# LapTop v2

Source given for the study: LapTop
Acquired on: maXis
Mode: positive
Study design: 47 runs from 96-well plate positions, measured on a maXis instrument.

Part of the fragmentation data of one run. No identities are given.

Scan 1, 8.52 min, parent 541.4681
539.4178 89
538.8643 73
537.8953 62
523.1107 56
384.0660 65
343.0894 59
289.1742 90
283.2351 60
273.1755 70
267.9616 56
261.2656 87
261.1049 78
241.1979 59
183.1155 78
177.0844 56
126.9120 63
108.8536 100
107.0828 75

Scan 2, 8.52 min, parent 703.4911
701.4955 27
701.0056 6
700.4744 5
699.4793 6
670.9692 21
670.4672 32
669.9660 59
669.4662 100
445.2537 5
430.9090 9
418.2308 5
417.2281 12
365.1365 6
362.9261 6
361.2363 5
294.9348 5
226.9537 17
158.9656 7

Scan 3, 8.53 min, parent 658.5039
656.9370 22
656.4739 18
656.2745 22
655.4998 28
655.4562 20
503.3613 17
485.3461 18
429.2880 18
402.2346 38
401.2307 100
347.2161 16
317.1693 24
231.1916 42
214.1530 35
192.0565 16
185.1347 20
173.1552 18
115.1121 23

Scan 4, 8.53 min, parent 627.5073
625.4320 50
624.7515 39
624.6371 43
579.9077 35
563.4285 37
517.2463 34
458.4946 36
451.5379 37
360.2309 61
347.1813 37
346.2052 34
345.2019 100
301.1758 46
249.1485 37
219.0912 34
219.0617 61
161.0962 47
109.0674 38

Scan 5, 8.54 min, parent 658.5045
656.5104 11
656.4852 11
655.4643 12
543.3911 8
447.3304 7
430.2965 10
429.2791 11
403.2392 11
402.2361 34
401.2309 100
371.2432 10
289.2444 9
243.1778 12
231.1968 10
214.1566 16
185.1323 21
174.1723 7
173.1540 31

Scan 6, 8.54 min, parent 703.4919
701.4998 18
671.4583 3
670.9639 12
670.4703 25
669.9674 55
669.4664 100
668.4594 4
430.9164 4
418.2227 3
417.2249 4
226.9513 13
158.9635 4

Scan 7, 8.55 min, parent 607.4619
605.4394 100
605.4260 89
605.0568 37
604.5334 49
604.4680 49
433.3391 35
356.2373 33
321.0704 35
309.2130 37
301.1778 36
265.9623 35
236.1380 35
226.9500 48
179.1305 35
177.1267 36
176.0775 39
158.9630 34
129.9929 50

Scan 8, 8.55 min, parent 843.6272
841.9258 50
841.6014 100
841.4922 41
840.6731 51
840.6239 89
840.5789 43
808.5826 40
778.5782 40
727.3644 40
669.9545 50
643.4841 41
529.4241 41
433.2978 41
384.1750 45
349.2458 44
299.1726 45
226.9533 85
212.2025 44

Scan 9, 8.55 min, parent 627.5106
625.4468 55
625.1439 40
583.4421 35
385.2437 34
375.2741 34
346.2081 51
345.1995 100
344.2320 41
343.2071 36
343.1776 38
219.0620 68
201.0469 35
197.9657 37
166.0393 38
154.0588 40
149.1254 34
149.0137 46
140.0331 39

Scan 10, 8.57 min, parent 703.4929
701.5007 12
671.9619 4
671.4739 4
670.9659 17
670.4709 40
669.9672 84
669.4672 100
417.2285 3
226.9520 6
158.9634 3

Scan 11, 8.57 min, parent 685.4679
683.4976 29
681.5748 19
654.4329 23
619.4293 26
561.3766 15
544.3805 16
431.2718 40
429.3164 15
429.2572 25
405.2263 19
403.2474 29
403.1921 16
402.2388 26
401.2351 100
363.2722 15
226.9517 23
206.9917 15
139.0746 20

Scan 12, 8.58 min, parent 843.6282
841.9265 100
841.7394 37
841.5813 91
840.6635 56
840.6052 46
839.5919 36
839.5712 46
803.8226 41
799.2960 34
788.5603 34
741.5215 43
561.4049 39
287.2854 33
269.1671 36
226.9520 39
184.1070 33
182.1935 36
130.0018 43
